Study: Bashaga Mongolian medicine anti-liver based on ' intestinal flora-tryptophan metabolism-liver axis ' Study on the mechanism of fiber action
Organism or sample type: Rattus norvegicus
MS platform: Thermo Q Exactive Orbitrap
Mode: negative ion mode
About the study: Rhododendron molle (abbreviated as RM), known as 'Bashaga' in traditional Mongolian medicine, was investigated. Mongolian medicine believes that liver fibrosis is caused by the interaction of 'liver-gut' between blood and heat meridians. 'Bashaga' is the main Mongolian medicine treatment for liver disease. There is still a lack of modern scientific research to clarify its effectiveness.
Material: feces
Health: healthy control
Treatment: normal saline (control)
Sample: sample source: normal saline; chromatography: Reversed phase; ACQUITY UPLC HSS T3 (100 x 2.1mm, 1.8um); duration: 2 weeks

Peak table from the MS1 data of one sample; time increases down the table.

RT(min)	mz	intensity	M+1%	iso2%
7.90	373.238	2.5e5	33	-
7.90	422.109	2.5e5	28	62
7.90	561.328	2.4e5	-	-
7.90	604.175	9.1e4	-	-
7.90	543.099	8.0e4	-	-
7.90	449.127	6.5e4	-	-
7.90	465.156	5.7e4	-	-
7.90	497.093	5.0e4	-	-
7.90	405.265	3.9e4	-	-
7.90	245.888	1.4e4	-	-
7.94	463.343	9.2e4	-	-
7.94	454.054	4.2e4	-	-
7.94	393.138	3.3e4	-	-
7.94	247.899	2.6e4	-	-
7.94	117.018	2.2e4	-	-
7.97	471.348	2.8e5	-	-
7.97	655.479	1.2e5	46	-
7.97	399.254	6.4e4	-	-
7.97	419.280	6.0e4	-	-
7.97	116.931	3.0e4	-	-
8.01	265.217	1.2e5	20	-
8.01	406.304	7.2e4	-	-
8.01	557.274	6.2e4	-	-
8.01	348.859	3.7e4	-	-
8.01	453.786	2.3e4	-	-
8.05	116.920	2.5e5	-	-
8.05	375.254	2.0e5	29	-
8.05	536.132	1.6e5	-	-
8.05	538.129	1.4e5	-	-
8.05	331.231	1.3e5	-	-
8.05	475.216	1.1e5	-	-
8.05	335.221	8.7e4	-	-
8.05	504.218	8.2e4	-	-
8.05	457.296	5.1e4	-	-
8.05	179.841	4.8e4	-	-
8.05	177.844	4.3e4	-	-
8.05	296.736	4.2e4	-	-
8.05	328.052	2.5e4	-	-
8.05	157.930	2.3e4	-	-
8.05	487.306	2.2e4	-	-
8.05	225.909	2.2e4	-	-
8.05	123.893	2.0e4	-	-
8.08	293.212	3.1e5	-	-
8.08	462.299	2.9e5	29	-
8.08	473.327	1.7e5	37	-
8.08	255.196	7.8e4	-	-
8.08	485.327	6.8e4	-	-
8.08	544.101	2.4e4	-	-
8.12	455.242	4.2e5	17	-
8.12	489.322	4.1e4	-	-
8.16	281.158	3.6e5	-	-
8.16	451.343	2.0e5	-	-
8.16	567.353	1.6e5	25	-
8.16	601.411	1.5e5	-	-
8.16	513.253	9.1e4	-	-
8.16	498.291	7.3e4	-	-
8.16	461.364	6.5e4	-	-
8.16	439.285	6.4e4	-	-
8.16	189.931	4.0e4	-	-
8.16	709.401	3.8e4	-	-
8.16	480.310	2.9e4	-	-
8.16	611.408	2.5e4	-	-
8.16	596.193	2.4e4	-	-
8.16	148.942	2.2e4	-	-
8.16	257.856	2.1e4	-	-
8.16	491.374	1.2e4	-	-
8.19	100.932	4.0e5	-	-
8.19	297.733	2.9e5	17	52
8.19	295.736	2.7e5	-	-
8.19	621.437	1.8e5	37	-
8.19	477.359	1.1e5	-	-
8.19	258.916	9.2e4	-	-
8.19	277.144	8.6e4	-	-
8.19	232.858	7.3e4	-	-
8.19	242.887	7.2e4	-	-
8.19	127.869	7.0e4	-	-
8.19	499.364	5.6e4	-	-
8.19	481.260	5.1e4	-	-
8.19	163.896	5.0e4	-	-
8.19	161.849	4.7e4	-	-
8.19	459.312	3.8e4	-	-
8.19	514.338	3.7e4	-	-
8.19	518.250	3.3e4	-	-
8.19	419.317	3.2e4	-	-
8.19	309.856	3.0e4	-	-
8.19	375.221	3.0e4	-	-
8.19	434.335	3.0e4	-	-
8.19	310.865	2.7e4	-	-
8.23	475.328	1.8e5	-	-
8.23	568.218	1.2e5	-	-
8.23	290.854	5.4e4	-	-
8.23	511.310	4.5e4	-	-
8.23	163.003	3.7e4	-	-
8.23	187.850	3.1e4	-	-
8.23	170.870	2.8e4	-	-
8.23	760.517	2.7e4	-	-
8.23	224.921	2.6e4	-	-
8.23	135.901	1.2e4	-	-
8.27	494.790	4.6e4	-	-
8.27	469.295	4.4e4	-	-
